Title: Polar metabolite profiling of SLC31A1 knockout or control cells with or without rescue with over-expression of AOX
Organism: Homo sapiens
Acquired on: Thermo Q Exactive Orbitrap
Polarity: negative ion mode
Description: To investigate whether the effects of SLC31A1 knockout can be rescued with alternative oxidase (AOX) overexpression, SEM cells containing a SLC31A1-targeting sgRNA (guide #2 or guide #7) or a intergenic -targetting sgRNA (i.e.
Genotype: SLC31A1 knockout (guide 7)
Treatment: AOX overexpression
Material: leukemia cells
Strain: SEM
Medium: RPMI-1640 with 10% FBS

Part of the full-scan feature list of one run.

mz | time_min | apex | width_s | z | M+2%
693.767 | 18.21 | 3.2e5 | 7 | - | -
673.770 | 18.21 | 3.0e5 | 9 | 1 | -
779.735 | 18.21 | 2.6e5 | 9 | - | -
461.838 | 18.21 | 1.8e5 | 8 | - | -
587.799 | 18.21 | 1.8e5 | 8 | - | -
200.958 | 18.21 | 1.4e5 | 18 | - | -
774.733 | 18.21 | 9.3e4 | 12 | - | -
180.958 | 18.21 | 8.0e4 | 9 | - | -
375.869 | 18.23 | 8.6e5 | 12 | - | -
668.766 | 18.23 | 2.3e5 | 9 | 1 | 21
522.806 | 18.24 | 1.4e6 | 10 | 1 | 8
408.856 | 18.24 | 1.2e6 | 11 | 1 | -
355.873 | 18.24 | 1.1e6 | 10 | 1 | -
628.774 | 18.24 | 8.7e5 | 10 | 1 | 8
562.801 | 18.24 | 8.7e5 | 10 | 1 | 8
840.707 | 18.24 | 5.5e5 | 10 | 1 | -
734.739 | 18.24 | 4.4e5 | 12 | 1 | -
701.753 | 18.24 | 1.8e5 | 7 | - | -
648.770 | 18.24 | 1.7e5 | 6 | 1 | -
432.874 | 18.24 | 1.6e5 | 12 | - | -
595.786 | 18.24 | 1.2e5 | 7 | 1 | -
498.846 | 18.24 | 1.0e5 | 13 | - | -
481.831 | 18.24 | 9.1e4 | 11 | - | -
356.375 | 18.24 | 8.6e4 | 13 | - | -
538.838 | 18.24 | 8.6e4 | 8 | - | -
418.840 | 18.26 | 2.2e5 | 13 | - | -
681.758 | 18.26 | 1.6e5 | 7 | 1 | -
575.790 | 18.26 | 1.2e5 | 8 | 1 | -
689.744 | 18.26 | 1.9e5 | 7 | 1 | -
754.737 | 18.26 | 1.9e5 | 7 | - | -
787.722 | 18.26 | 1.5e5 | 6 | - | -
293.899 | 18.26 | 1.0e5 | 15 | - | -
376.870 | 18.26 | 8.7e4 | 12 | - | -
795.709 | 18.26 | 8.5e4 | 7 | - | -
500.825 | 18.26 | 8.4e4 | 11 | - | -
363.860 | 18.29 | 4.6e5 | 10 | 1 | -
856.680 | 18.29 | 2.7e5 | 9 | - | -
415.859 | 18.29 | 1.6e5 | 10 | - | -
288.896 | 18.29 | 1.5e5 | 9 | - | -
656.756 | 18.29 | 1.3e5 | 7 | - | -
962.645 | 18.29 | 1.2e5 | 10 | - | -
762.723 | 18.29 | 1.2e5 | 7 | - | -
742.724 | 18.29 | 1.1e5 | 6 | - | -
815.705 | 18.29 | 1.0e5 | 6 | - | -
709.741 | 18.29 | 8.9e4 | 7 | - | -
162.906 | 18.29 | 8.2e4 | 7 | - | -
312.894 | 18.29 | 8.1e4 | 15 | - | -
472.809 | 18.31 | 9.8e5 | 14 | 1 | 15
538.780 | 18.31 | 6.4e5 | 12 | - | -
284.899 | 18.31 | 5.1e5 | 14 | - | -
644.748 | 18.31 | 4.2e5 | 11 | - | -
383.857 | 18.31 | 3.0e5 | 8 | 1 | -
750.715 | 18.31 | 2.8e5 | 10 | - | -
326.909 | 18.31 | 2.8e5 | 15 | - | -
417.845 | 18.31 | 2.1e5 | 12 | - | -
392.881 | 18.31 | 2.1e5 | 14 | - | -
309.894 | 18.31 | 1.8e5 | 15 | - | -
636.761 | 18.31 | 1.6e5 | 9 | 1 | -
477.812 | 18.31 | 1.5e5 | 5 | - | -
272.901 | 18.31 | 1.3e5 | 19 | - | -
469.824 | 18.31 | 1.2e5 | 9 | - | -
684.742 | 18.31 | 1.2e5 | 10 | - | -
664.743 | 18.31 | 1.0e5 | 8 | 1 | -
697.731 | 18.31 | 9.8e4 | 9 | 1 | -
448.847 | 18.31 | 9.6e4 | 12 | - | -
516.798 | 18.31 | 9.5e4 | 9 | - | -
603.773 | 18.31 | 9.0e4 | 9 | 1 | -
583.777 | 18.31 | 8.6e4 | 7 | 1 | -
286.917 | 18.33 | 3.2e5 | 20 | 1 | -
578.775 | 18.33 | 3.2e5 | 12 | 1 | 25
424.830 | 18.33 | 3.1e5 | 12 | 1 | -
540.778 | 18.33 | 9.8e4 | 12 | - | -
206.912 | 18.34 | 6.5e5 | 27 | - | -
285.933 | 18.34 | 2.5e5 | 19 | - | -
269.901 | 18.34 | 2.4e5 | 18 | - | -
205.917 | 18.34 | 2.3e5 | 23 | - | -
872.654 | 18.34 | 1.7e5 | 11 | - | -
391.842 | 18.34 | 1.3e5 | 12 | 1 | -
978.619 | 18.34 | 1.3e5 | 9 | - | -
325.925 | 18.34 | 1.2e5 | 14 | - | -
994.591 | 18.34 | 9.4e4 | 11 | - | -
758.701 | 18.34 | 9.2e4 | 8 | - | -
611.762 | 18.34 | 8.7e4 | 6 | - | -
705.718 | 18.34 | 8.0e4 | 8 | - | -
612.762 | 18.34 | 7.3e4 | 6 | - | -
432.817 | 18.36 | 1.6e6 | 17 | 1 | -
619.749 | 18.36 | 8.4e4 | 8 | 1 | -
485.798 | 18.36 | 8.0e4 | 11 | - | -
371.847 | 18.36 | 2.1e5 | 9 | 1 | -
184.930 | 18.36 | 1.9e5 | 27 | - | -
766.689 | 18.36 | 1.9e5 | 12 | - | -
219.961 | 18.36 | 1.3e5 | 23 | - | -
888.627 | 18.36 | 1.1e5 | 15 | - | -
203.930 | 18.36 | 9.9e4 | 29 | - | -
591.763 | 18.36 | 9.4e4 | 8 | - | -
700.716 | 18.36 | 8.8e4 | 12 | - | -
594.748 | 18.38 | 2.2e5 | 16 | - | -
652.735 | 18.38 | 9.3e4 | 9 | - | -
556.754 | 18.38 | 7.6e4 | 21 | - | -
488.783 | 18.39 | 4.8e5 | 21 | 1 | 22
